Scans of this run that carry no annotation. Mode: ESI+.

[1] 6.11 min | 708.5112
mz:117.093 ab:5
mz:327.077 ab:11
mz:383.140 ab:24
mz:384.143 ab:8
mz:439.147 ab:2
mz:439.203 ab:51
mz:440.207 ab:17
mz:495.199 ab:5
mz:495.265 ab:100
mz:496.269 ab:45
mz:497.271 ab:7
mz:551.328 ab:50
mz:552.331 ab:26
mz:553.347 ab:4
mz:607.391 ab:54
mz:608.393 ab:29
mz:609.404 ab:3
mz:663.453 ab:39
mz:664.457 ab:27
mz:665.472 ab:5

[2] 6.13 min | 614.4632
mz:85.077 ab:10
mz:89.061 ab:7
mz:95.087 ab:13
mz:110.073 ab:24
mz:133.066 ab:8
mz:149.062 ab:6
mz:167.071 ab:7
mz:177.093 ab:26
mz:179.072 ab:8
mz:181.052 ab:8
mz:185.084 ab:7
mz:193.052 ab:29
mz:195.068 ab:8
mz:211.064 ab:39
mz:213.076 ab:100
mz:229.073 ab:10
mz:253.074 ab:10
mz:269.143 ab:25
mz:285.135 ab:22
mz:407.432 ab:7
mz:467.381 ab:11

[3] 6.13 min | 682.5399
mz:112.088 ab:18
mz:205.136 ab:19
mz:223.144 ab:99
mz:224.150 ab:14
mz:234.148 ab:23
mz:251.143 ab:45
mz:269.149 ab:100
mz:308.149 ab:77
mz:311.159 ab:46
mz:335.196 ab:25
mz:335.275 ab:15
mz:353.207 ab:45
mz:363.263 ab:28
mz:381.275 ab:63
mz:382.279 ab:21
mz:395.297 ab:16
mz:423.286 ab:90
mz:424.296 ab:20
mz:441.303 ab:19
mz:465.333 ab:50
mz:466.344 ab:16
mz:525.362 ab:14
mz:553.420 ab:23
mz:554.434 ab:14
mz:577.457 ab:99
mz:578.461 ab:52
mz:637.479 ab:43
mz:638.493 ab:20

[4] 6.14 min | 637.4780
mz:139.123 ab:11
mz:177.138 ab:11
mz:205.134 ab:16
mz:223.144 ab:100
mz:224.148 ab:12
mz:241.158 ab:7
mz:251.139 ab:34
mz:269.149 ab:85
mz:270.157 ab:10
mz:311.159 ab:31
mz:335.197 ab:20
mz:335.268 ab:12
mz:353.213 ab:31
mz:354.217 ab:8
mz:363.264 ab:20
mz:381.274 ab:60
mz:382.278 ab:14
mz:395.299 ab:9
mz:423.285 ab:47
mz:424.289 ab:14
mz:441.305 ab:10
mz:465.332 ab:39
mz:466.336 ab:11
mz:553.419 ab:15
mz:554.433 ab:9
mz:577.457 ab:51
mz:578.461 ab:24
mz:637.478 ab:23

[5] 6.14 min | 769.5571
mz:85.077 ab:10
mz:242.154 ab:20
mz:243.141 ab:5
mz:243.161 ab:6
mz:244.172 ab:3
mz:260.169 ab:23
mz:261.152 ab:8
mz:270.148 ab:20
mz:272.164 ab:4
mz:288.159 ab:42
mz:289.167 ab:8
mz:298.148 ab:6
mz:306.170 ab:29
mz:307.177 ab:6
mz:316.154 ab:24
mz:317.162 ab:4
mz:334.128 ab:4
mz:334.164 ab:100
mz:335.168 ab:25
mz:352.175 ab:95
mz:353.178 ab:21
mz:379.227 ab:4
mz:390.234 ab:5
mz:408.238 ab:43
mz:409.240 ab:15
mz:464.307 ab:5
mz:663.503 ab:6
mz:664.496 ab:8

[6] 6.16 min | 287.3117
mz:81.071 ab:5
mz:83.087 ab:5
mz:84.082 ab:5
mz:84.090 ab:4
mz:85.085 ab:5
mz:85.103 ab:21
mz:86.106 ab:4
mz:93.071 ab:3
mz:95.087 ab:4
mz:97.077 ab:3
mz:97.103 ab:4
mz:109.103 ab:3
mz:110.073 ab:5
mz:112.088 ab:4
mz:118.968 ab:6
mz:124.089 ab:4
mz:137.084 ab:4
mz:149.135 ab:3
mz:151.099 ab:3
mz:160.076 ab:3
mz:160.089 ab:3
mz:176.094 ab:3
mz:189.129 ab:3
mz:191.823 ab:3
mz:235.899 ab:6
mz:240.878 ab:4
mz:271.206 ab:4
mz:287.312 ab:100

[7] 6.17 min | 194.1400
mz:83.061 ab:36
mz:85.077 ab:43
mz:89.061 ab:22
mz:95.062 ab:28
mz:97.077 ab:34
mz:98.072 ab:26
mz:109.076 ab:38
mz:110.072 ab:77
mz:111.080 ab:23
mz:111.092 ab:94
mz:112.087 ab:99
mz:114.103 ab:26
mz:122.071 ab:21
mz:123.068 ab:29
mz:124.087 ab:35
mz:136.087 ab:100
mz:137.109 ab:23
mz:138.104 ab:40
mz:149.082 ab:48
mz:150.102 ab:32
mz:151.098 ab:44
mz:152.118 ab:42
mz:153.079 ab:22
mz:153.115 ab:63
mz:177.113 ab:61
mz:178.136 ab:22
mz:179.129 ab:24
mz:194.143 ab:82

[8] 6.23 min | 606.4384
mz:85.077 ab:2
mz:189.129 ab:4
mz:192.068 ab:9
mz:216.140 ab:4
mz:217.123 ab:9
mz:235.136 ab:8
mz:258.148 ab:14
mz:262.147 ab:3
mz:276.159 ab:44
mz:277.168 ab:8
mz:280.158 ab:2
mz:304.154 ab:23
mz:305.163 ab:6
mz:322.129 ab:5
mz:322.165 ab:100
mz:323.168 ab:25
mz:324.175 ab:2
mz:434.290 ab:27
mz:435.292 ab:12
mz:495.267 ab:3
mz:546.412 ab:9
mz:547.426 ab:5
mz:606.436 ab:20

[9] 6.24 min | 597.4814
mz:107.049 ab:7
mz:121.065 ab:4
mz:150.091 ab:6
mz:163.112 ab:16
mz:165.127 ab:9
mz:168.104 ab:5
mz:190.122 ab:25
mz:191.109 ab:3
mz:191.128 ab:3
mz:192.138 ab:40
mz:193.142 ab:7
mz:218.121 ab:11
mz:219.124 ab:3
mz:236.128 ab:19
mz:238.147 ab:3
mz:263.114 ab:2
mz:264.083 ab:3
mz:264.123 ab:100
mz:265.126 ab:17
mz:282.104 ab:3
mz:282.133 ab:63
mz:283.137 ab:10
mz:338.196 ab:13
mz:339.205 ab:3
mz:447.356 ab:3

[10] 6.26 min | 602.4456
mz:85.077 ab:3
mz:153.092 ab:3
mz:165.093 ab:2
mz:177.093 ab:3
mz:177.129 ab:2
mz:179.109 ab:2
mz:181.087 ab:5
mz:195.103 ab:2
mz:197.083 ab:2
mz:205.088 ab:2
mz:209.084 ab:7
mz:223.097 ab:13
mz:225.076 ab:11
mz:226.083 ab:7
mz:227.092 ab:36
mz:237.079 ab:2
mz:241.074 ab:2
mz:255.088 ab:2
mz:263.167 ab:2
mz:269.106 ab:14
mz:270.109 ab:2
mz:279.162 ab:4
mz:283.157 ab:4
mz:325.169 ab:2
mz:364.913 ab:2
mz:378.194 ab:3
mz:490.313 ab:19
mz:602.438 ab:100

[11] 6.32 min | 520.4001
mz:149.096 ab:16
mz:163.114 ab:5
mz:173.098 ab:2
mz:190.123 ab:12
mz:191.106 ab:28
mz:192.112 ab:3
mz:208.136 ab:2
mz:209.120 ab:7
mz:232.133 ab:17
mz:233.139 ab:2
mz:250.119 ab:5
mz:250.144 ab:100
mz:251.147 ab:16
mz:278.138 ab:30
mz:279.146 ab:5
mz:296.150 ab:13
mz:408.273 ab:10
mz:520.400 ab:55

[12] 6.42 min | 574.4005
mz:128.083 ab:3
mz:133.087 ab:3
mz:251.046 ab:29
mz:252.055 ab:3
mz:307.075 ab:3
mz:307.109 ab:53
mz:308.111 ab:8
mz:363.107 ab:3
mz:363.172 ab:100
mz:364.175 ab:21
mz:365.182 ab:3
mz:419.234 ab:46
mz:420.238 ab:14
mz:475.297 ab:34
mz:476.300 ab:13

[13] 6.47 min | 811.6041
mz:85.077 ab:6
mz:112.088 ab:8
mz:115.076 ab:7
mz:117.092 ab:8
mz:242.156 ab:13
mz:244.171 ab:6
mz:270.153 ab:24
mz:272.169 ab:17
mz:274.148 ab:7
mz:288.159 ab:30
mz:290.180 ab:17
mz:298.147 ab:13
mz:300.163 ab:6
mz:302.145 ab:21
mz:316.154 ab:39
mz:320.153 ab:7
mz:334.170 ab:25
mz:338.159 ab:42
mz:339.168 ab:8
mz:344.156 ab:22
mz:362.159 ab:100
mz:363.169 ab:23
mz:380.170 ab:92
mz:381.182 ab:19
mz:418.230 ab:6
mz:436.233 ab:40
mz:437.242 ab:8
mz:492.303 ab:5

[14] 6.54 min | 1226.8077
mz:203.107 ab:14
mz:217.159 ab:3
mz:219.102 ab:3
mz:219.174 ab:10
mz:259.169 ab:100
mz:260.172 ab:16

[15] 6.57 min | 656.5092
mz:126.894 ab:6
mz:141.056 ab:9
mz:151.077 ab:22
mz:169.039 ab:7
mz:169.052 ab:32
mz:195.067 ab:13
mz:197.083 ab:9
mz:208.945 ab:7
mz:221.048 ab:25
mz:223.062 ab:13
mz:239.057 ab:11
mz:241.070 ab:100
mz:242.077 ab:7
mz:291.703 ab:7
mz:297.136 ab:35
mz:307.692 ab:6
mz:315.148 ab:8
mz:473.398 ab:7
mz:536.108 ab:6

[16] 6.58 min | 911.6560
mz:114.104 ab:2
mz:115.076 ab:3
mz:117.092 ab:5
mz:134.909 ab:3
mz:175.135 ab:3
mz:259.042 ab:3
mz:268.171 ab:5
mz:286.184 ab:13
mz:287.164 ab:3
mz:296.165 ab:19
mz:305.177 ab:5
mz:314.175 ab:37
mz:315.181 ab:6
mz:324.165 ab:4
mz:332.185 ab:35
mz:333.192 ab:4
mz:342.176 ab:12
mz:360.181 ab:23
mz:361.186 ab:9
mz:378.191 ab:100
mz:379.200 ab:15
mz:396.208 ab:16
mz:420.207 ab:6
mz:438.218 ab:4
mz:775.811 ab:3
mz:827.262 ab:3

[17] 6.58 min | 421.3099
mz:89.061 ab:1
mz:95.087 ab:1
mz:109.102 ab:1
mz:309.185 ab:6
mz:310.192 ab:2
mz:357.215 ab:1
mz:365.247 ab:19
mz:366.251 ab:6
mz:421.310 ab:100

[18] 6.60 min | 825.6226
mz:95.087 ab:3
mz:233.156 ab:2
mz:242.158 ab:7
mz:260.169 ab:27
mz:261.172 ab:6
mz:270.153 ab:13
mz:288.159 ab:29
mz:289.167 ab:7
mz:306.170 ab:27
mz:307.178 ab:2
mz:316.154 ab:12
mz:317.162 ab:3
mz:333.158 ab:3
mz:334.164 ab:100
mz:335.167 ab:19
mz:352.175 ab:58
mz:353.185 ab:8
mz:394.191 ab:2
mz:464.305 ab:2
mz:552.510 ab:3
mz:553.518 ab:3

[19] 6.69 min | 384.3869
mz:81.071 ab:3
mz:83.087 ab:6
mz:95.087 ab:2
mz:97.103 ab:6
mz:100.077 ab:6
mz:109.103 ab:2
mz:310.278 ab:2
mz:310.310 ab:27
mz:311.313 ab:9
mz:321.319 ab:3
mz:328.285 ab:5
mz:328.321 ab:100
mz:329.324 ab:31
mz:330.332 ab:2
mz:338.341 ab:12
mz:339.350 ab:3

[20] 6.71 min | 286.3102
mz:85.103 ab:18
mz:97.077 ab:1
mz:109.078 ab:2
mz:110.072 ab:3
mz:112.088 ab:2
mz:122.073 ab:2
mz:124.088 ab:2
mz:134.072 ab:2
mz:137.084 ab:2
mz:138.104 ab:2
mz:149.084 ab:2
mz:151.099 ab:2
mz:175.099 ab:2
mz:200.095 ab:2
mz:204.128 ab:2
mz:233.860 ab:2
mz:235.898 ab:3
mz:240.877 ab:3
mz:263.895 ab:7
mz:286.310 ab:100

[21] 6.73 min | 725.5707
mz:85.077 ab:6
mz:87.093 ab:8
mz:99.056 ab:2
mz:99.093 ab:12
mz:101.072 ab:7
mz:119.086 ab:68
mz:120.090 ab:8
mz:208.133 ab:52
mz:209.139 ab:5
mz:210.078 ab:4
mz:228.089 ab:3
mz:238.074 ab:7
mz:250.120 ab:5
mz:250.144 ab:100
mz:251.148 ab:12
mz:294.134 ab:35
mz:295.141 ab:4
mz:307.126 ab:2
mz:312.144 ab:15
mz:350.199 ab:5
mz:368.210 ab:3
mz:424.278 ab:3
mz:480.339 ab:7
mz:493.484 ab:2
mz:554.413 ab:3
mz:666.538 ab:3

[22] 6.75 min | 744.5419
mz:85.077 ab:4
mz:117.093 ab:4
mz:147.839 ab:4
mz:205.087 ab:6
mz:207.105 ab:6
mz:216.141 ab:5
mz:234.090 ab:4
mz:251.094 ab:8
mz:252.099 ab:6
mz:253.107 ab:29
mz:269.106 ab:16
mz:270.107 ab:11
mz:271.119 ab:5
mz:308.152 ab:5
mz:309.156 ab:6
mz:337.207 ab:4
mz:397.063 ab:5
mz:460.275 ab:7
mz:489.326 ab:5
mz:572.401 ab:18
mz:573.402 ab:8
mz:632.417 ab:6
mz:684.529 ab:22
mz:685.529 ab:8
mz:744.535 ab:100

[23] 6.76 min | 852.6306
mz:85.077 ab:100
mz:105.090 ab:2
mz:117.093 ab:2
mz:126.104 ab:2
mz:128.084 ab:11
mz:128.120 ab:8
mz:131.083 ab:15
mz:334.167 ab:3
mz:352.178 ab:7
mz:715.295 ab:2
mz:789.450 ab:3
mz:842.634 ab:2

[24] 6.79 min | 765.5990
mz:85.077 ab:12
mz:87.093 ab:4
mz:117.093 ab:5
mz:150.166 ab:2
mz:174.129 ab:5
mz:211.063 ab:3
mz:216.141 ab:9
mz:217.125 ab:4
mz:218.156 ab:3
mz:234.152 ab:9
mz:244.133 ab:15
mz:262.143 ab:16
mz:272.104 ab:2
mz:272.132 ab:9
mz:280.159 ab:12
mz:290.143 ab:14
mz:308.149 ab:100
mz:309.152 ab:16
mz:326.160 ab:17
mz:450.939 ab:3
mz:503.836 ab:3
mz:670.815 ab:3
mz:754.268 ab:2

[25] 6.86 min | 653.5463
mz:107.051 ab:7
mz:150.093 ab:6
mz:163.112 ab:11
mz:165.128 ab:5
mz:168.102 ab:4
mz:190.122 ab:20
mz:191.128 ab:2
mz:192.138 ab:36
mz:193.142 ab:5
mz:218.117 ab:8
mz:236.128 ab:17
mz:237.135 ab:2
mz:238.147 ab:3
mz:262.112 ab:3
mz:264.084 ab:3
mz:264.123 ab:100
mz:265.126 ab:16
mz:282.133 ab:74
mz:283.137 ab:13
mz:447.353 ab:2

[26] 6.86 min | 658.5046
mz:85.077 ab:2
mz:153.094 ab:2
mz:159.991 ab:1
mz:179.071 ab:2
mz:181.089 ab:2
mz:225.079 ab:14
mz:226.082 ab:7
mz:227.092 ab:13
mz:269.108 ab:2
mz:297.209 ab:3
mz:322.127 ab:2
mz:386.452 ab:2
mz:434.260 ab:9
mz:546.378 ab:18
mz:547.391 ab:6
mz:658.500 ab:100

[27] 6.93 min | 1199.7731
mz:107.050 ab:5
mz:163.112 ab:6
mz:164.116 ab:4
mz:203.143 ab:7
mz:219.174 ab:100
mz:220.177 ab:21
mz:221.180 ab:6
mz:564.234 ab:3
mz:565.236 ab:8
mz:566.234 ab:6
mz:567.243 ab:3
mz:621.306 ab:4
mz:622.306 ab:4
mz:677.362 ab:4
mz:678.358 ab:3
mz:734.431 ab:3
mz:921.590 ab:4
mz:1199.773 ab:42

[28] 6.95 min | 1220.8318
mz:83.050 ab:5
mz:107.051 ab:31
mz:155.184 ab:5
mz:157.097 ab:6
mz:161.197 ab:5
mz:163.114 ab:40
mz:203.108 ab:6
mz:205.125 ab:6
mz:219.174 ab:70
mz:220.181 ab:9
mz:228.913 ab:5
mz:259.173 ab:28
mz:260.301 ab:6
mz:415.181 ab:10
mz:507.819 ab:6
mz:563.227 ab:100
mz:564.229 ab:41
mz:572.757 ab:7
mz:619.293 ab:45
mz:620.305 ab:11
mz:675.354 ab:42
mz:676.374 ab:24
mz:729.288 ab:47
mz:731.431 ab:35
mz:732.430 ab:20
mz:785.355 ab:8
mz:786.377 ab:8
mz:787.487 ab:8

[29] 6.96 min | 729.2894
mz:83.050 ab:16
mz:107.049 ab:100
mz:108.054 ab:7
mz:121.066 ab:3
mz:149.062 ab:13
mz:159.083 ab:7
mz:163.112 ab:41
mz:205.125 ab:3
mz:415.183 ab:5
mz:563.226 ab:26
mz:564.228 ab:13

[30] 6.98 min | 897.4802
mz:83.050 ab:25
mz:87.045 ab:5
mz:97.066 ab:4
mz:107.051 ab:100
mz:108.054 ab:4
mz:115.076 ab:6
mz:115.113 ab:5
mz:117.093 ab:27
mz:149.062 ab:21
mz:160.010 ab:4
mz:163.112 ab:59
mz:164.117 ab:9
mz:173.156 ab:24
mz:175.135 ab:9
mz:205.125 ab:4
mz:219.176 ab:14
mz:379.007 ab:4
mz:394.762 ab:5
mz:415.179 ab:8
mz:447.353 ab:8
mz:526.796 ab:4
mz:563.228 ab:66
mz:564.230 ab:34
mz:619.289 ab:28
mz:620.301 ab:8
mz:675.361 ab:9
mz:676.363 ab:9
mz:755.257 ab:5

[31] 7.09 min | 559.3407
mz:95.051 ab:6
mz:127.021 ab:8
mz:128.923 ab:10
mz:149.098 ab:5
mz:183.087 ab:8
mz:188.979 ab:4
mz:204.957 ab:11
mz:222.944 ab:5
mz:222.964 ab:89
mz:223.967 ab:9
mz:224.963 ab:3
mz:261.020 ab:6
mz:278.999 ab:5
mz:279.027 ab:100
mz:280.030 ab:14
mz:281.029 ab:6
mz:335.090 ab:15

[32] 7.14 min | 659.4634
mz:90.978 ab:1
mz:304.254 ab:1
mz:348.345 ab:1
mz:402.875 ab:1
mz:419.262 ab:6
mz:420.263 ab:3
mz:425.198 ab:1
mz:491.283 ab:2
mz:592.805 ab:1
mz:659.464 ab:100

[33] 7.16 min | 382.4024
mz:81.071 ab:2
mz:83.025 ab:1
mz:83.086 ab:4
mz:84.083 ab:1
mz:85.102 ab:6
mz:97.102 ab:2
mz:97.866 ab:1
mz:158.154 ab:23
mz:159.159 ab:2
mz:308.902 ab:2
mz:336.898 ab:3
mz:338.348 ab:8
mz:375.063 ab:1
mz:382.402 ab:100

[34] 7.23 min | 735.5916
mz:82.105 ab:2
mz:90.978 ab:2
mz:117.092 ab:2
mz:159.943 ab:3
mz:205.136 ab:4
mz:223.145 ab:3
mz:233.132 ab:10
mz:251.143 ab:14
mz:279.138 ab:58
mz:280.140 ab:4
mz:297.144 ab:18
mz:298.153 ab:2
mz:335.274 ab:9
mz:352.931 ab:2
mz:363.269 ab:5
mz:381.278 ab:6
mz:391.258 ab:100
mz:392.262 ab:30
mz:409.269 ab:34
mz:410.279 ab:5
mz:427.286 ab:3
mz:521.396 ab:34
mz:522.410 ab:11
mz:539.413 ab:4

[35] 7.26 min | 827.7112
mz:77.086 ab:2
mz:81.071 ab:7
mz:83.086 ab:4
mz:85.102 ab:4
mz:95.087 ab:8
mz:109.102 ab:3
mz:110.854 ab:2
mz:117.093 ab:3
mz:121.102 ab:3
mz:129.138 ab:2
mz:509.422 ab:2
mz:511.555 ab:2
mz:549.499 ab:8
mz:571.479 ab:10
mz:572.481 ab:4
mz:573.491 ab:5
mz:827.708 ab:100

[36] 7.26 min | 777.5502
mz:87.045 ab:4
mz:103.077 ab:5
mz:117.093 ab:5
mz:193.089 ab:9
mz:221.084 ab:23
mz:239.093 ab:8
mz:249.080 ab:24
mz:267.091 ab:42
mz:268.093 ab:7
mz:285.100 ab:9
mz:297.148 ab:5
mz:298.289 ab:4
mz:391.262 ab:6
mz:665.436 ab:5
mz:717.535 ab:8
mz:777.545 ab:100

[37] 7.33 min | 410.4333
mz:81.071 ab:60
mz:85.102 ab:70
mz:88.072 ab:15
mz:88.077 ab:24
mz:97.102 ab:22
mz:102.093 ab:17
mz:107.968 ab:100
mz:118.112 ab:16
mz:163.151 ab:17
mz:186.188 ab:91
mz:202.980 ab:16
mz:214.219 ab:23
mz:257.947 ab:17
mz:270.283 ab:20
mz:284.300 ab:34
mz:310.907 ab:16
mz:343.227 ab:98

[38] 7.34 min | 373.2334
mz:76.924 ab:4
mz:80.949 ab:3
mz:90.977 ab:71
mz:210.817 ab:4
mz:255.829 ab:4
mz:327.226 ab:100
mz:328.235 ab:23
mz:329.248 ab:5

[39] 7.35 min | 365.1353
mz:85.077 ab:3
mz:95.086 ab:3
mz:110.072 ab:5
mz:184.891 ab:8
mz:185.145 ab:3
mz:365.136 ab:100

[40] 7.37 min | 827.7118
mz:81.071 ab:8
mz:83.087 ab:3
mz:85.102 ab:2
mz:93.071 ab:2
mz:95.087 ab:8
mz:97.102 ab:3
mz:109.102 ab:2
mz:123.118 ab:3
mz:135.119 ab:3
mz:187.213 ab:2
mz:480.662 ab:2
mz:513.247 ab:2
mz:549.494 ab:5
mz:551.511 ab:3
mz:552.514 ab:3
mz:571.480 ab:9
mz:573.491 ab:3
mz:574.492 ab:3
mz:827.707 ab:100

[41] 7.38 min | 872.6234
mz:244.173 ab:6
mz:272.165 ab:13
mz:300.333 ab:5
mz:307.947 ab:5
mz:316.155 ab:7
mz:362.165 ab:20
mz:664.656 ab:5
mz:700.485 ab:16
mz:701.487 ab:8
mz:812.608 ab:15
mz:813.616 ab:10
mz:872.623 ab:100

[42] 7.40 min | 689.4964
mz:80.949 ab:1
mz:115.077 ab:2
mz:117.092 ab:2
mz:167.155 ab:1
mz:265.738 ab:1
mz:289.795 ab:1
mz:329.069 ab:1
mz:353.125 ab:1
mz:441.004 ab:2
mz:465.245 ab:7
mz:502.152 ab:1
mz:574.641 ab:1
mz:577.371 ab:22
mz:578.373 ab:8
mz:579.386 ab:1
mz:580.194 ab:1
mz:689.495 ab:100

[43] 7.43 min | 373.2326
mz:90.977 ab:58
mz:96.969 ab:3
mz:327.193 ab:6
mz:327.227 ab:100
mz:328.236 ab:21
mz:373.237 ab:27

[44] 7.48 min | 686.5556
mz:90.978 ab:3
mz:123.082 ab:10
mz:141.056 ab:7
mz:151.075 ab:27
mz:152.080 ab:3
mz:155.072 ab:3
mz:167.072 ab:3
mz:169.052 ab:36
mz:169.088 ab:9
mz:179.072 ab:6
mz:195.065 ab:30
mz:196.070 ab:4
mz:197.081 ab:26
mz:198.086 ab:4
mz:221.047 ab:3
mz:223.060 ab:28
mz:224.067 ab:2
mz:241.048 ab:6
mz:241.070 ab:100
mz:242.074 ab:12
mz:259.085 ab:7
mz:297.139 ab:27
mz:298.140 ab:4
mz:315.149 ab:12
mz:447.353 ab:3

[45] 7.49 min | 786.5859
mz:183.999 ab:3
mz:432.207 ab:3
mz:562.342 ab:6
mz:674.471 ab:18
mz:675.473 ab:5
mz:713.010 ab:4
mz:786.584 ab:100

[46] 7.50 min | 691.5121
mz:80.949 ab:1
mz:90.978 ab:1
mz:115.076 ab:1
mz:158.964 ab:1
mz:226.955 ab:1
mz:312.299 ab:1
mz:344.409 ab:1
mz:369.159 ab:1
mz:371.037 ab:1
mz:371.696 ab:1
mz:432.683 ab:1
mz:449.258 ab:1
mz:467.260 ab:6
mz:468.272 ab:1
mz:579.385 ab:20
mz:580.388 ab:6
mz:638.783 ab:1
mz:691.511 ab:100

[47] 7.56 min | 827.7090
mz:78.068 ab:2
mz:81.071 ab:8
mz:83.087 ab:3
mz:85.102 ab:4
mz:95.087 ab:12
mz:97.102 ab:7
mz:100.096 ab:2
mz:109.103 ab:8
mz:135.118 ab:2
mz:184.912 ab:2
mz:226.954 ab:3
mz:272.229 ab:2
mz:313.276 ab:3
mz:373.973 ab:3
mz:447.956 ab:2
mz:549.491 ab:3
mz:551.513 ab:2
mz:571.470 ab:13
mz:572.484 ab:8
mz:573.494 ab:4
mz:574.493 ab:3
mz:652.288 ab:2
mz:827.707 ab:100

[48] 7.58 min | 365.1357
mz:90.978 ab:6
mz:100.933 ab:3
mz:148.112 ab:4
mz:162.999 ab:6
mz:184.890 ab:7
mz:303.236 ab:6
mz:365.135 ab:100

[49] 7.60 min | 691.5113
mz:80.949 ab:2
mz:90.978 ab:2
mz:115.077 ab:1
mz:128.958 ab:2
mz:467.266 ab:2
mz:579.385 ab:16
mz:580.393 ab:4
mz:691.511 ab:100

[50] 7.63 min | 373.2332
mz:90.977 ab:75
mz:242.280 ab:3
mz:326.223 ab:3
mz:327.193 ab:6
mz:327.227 ab:100
mz:328.229 ab:25
mz:373.237 ab:29

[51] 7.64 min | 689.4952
mz:117.092 ab:4
mz:149.072 ab:3
mz:208.892 ab:7
mz:226.901 ab:4
mz:237.851 ab:3
mz:353.126 ab:5
mz:435.030 ab:4
mz:450.847 ab:3
mz:465.254 ab:14
mz:577.374 ab:30
mz:578.385 ab:12
mz:579.388 ab:9
mz:596.906 ab:4
mz:689.495 ab:100

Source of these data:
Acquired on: Q Exactive
Study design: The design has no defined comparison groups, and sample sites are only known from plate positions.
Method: Q Exactive, data-dependent MS/MS
Run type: blank
Study: Wide MS Course Human Habitat Group 1
Accession: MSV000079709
